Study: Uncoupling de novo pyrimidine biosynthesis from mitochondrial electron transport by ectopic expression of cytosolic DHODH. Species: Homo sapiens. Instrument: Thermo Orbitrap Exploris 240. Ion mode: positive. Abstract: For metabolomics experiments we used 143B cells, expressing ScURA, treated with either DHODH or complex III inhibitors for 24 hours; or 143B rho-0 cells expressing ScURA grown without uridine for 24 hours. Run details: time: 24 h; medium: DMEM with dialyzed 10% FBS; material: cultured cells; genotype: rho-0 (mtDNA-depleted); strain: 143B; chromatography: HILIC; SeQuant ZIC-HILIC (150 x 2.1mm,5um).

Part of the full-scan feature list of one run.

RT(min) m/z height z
5.10 295.129 6.5e4 -
5.11 414.092 4.8e5 -
5.11 170.060 8.2e4 -
5.11 147.076 7.9e4 -
5.11 130.065 7.4e4 -
5.11 322.963 6.9e4 -
5.11 250.064 5.4e4 -
5.13 188.066 8.1e4 -
5.13 205.092 8.0e4 -
5.14 190.107 1.1e6 -
5.14 284.197 1.9e5 -
5.14 286.176 9.1e4 -
5.19 315.159 9.7e4 -
5.21 194.048 3.8e5 -
5.21 218.114 1.2e5 -
5.22 173.092 6.2e5 -
5.22 227.114 1.7e5 -
5.22 216.030 6.1e4 -
5.29 85.076 8.7e5 -
5.29 103.087 4.5e5 -
5.29 98.071 3.7e5 -
5.29 101.071 1.0e5 -
5.30 261.145 1.2e5 -
5.30 224.986 9.9e4 -
5.30 177.087 6.7e4 -
5.32 112.051 6.1e4 -
5.35 128.954 8.6e4 -
5.36 244.093 9.8e4 -
5.36 266.075 8.5e4 -
5.38 80.131 7.7e5 -
5.38 212.099 2.0e5 -
5.43 127.050 2.0e5 -
5.43 322.188 1.0e5 -
5.43 202.043 5.8e4 -
5.44 385.256 8.3e4 -
5.44 205.118 7.6e4 -
5.47 190.107 1.0e6 -
5.47 244.129 1.8e5 -
5.47 204.087 1.0e5 -
5.49 188.071 5.5e5 -
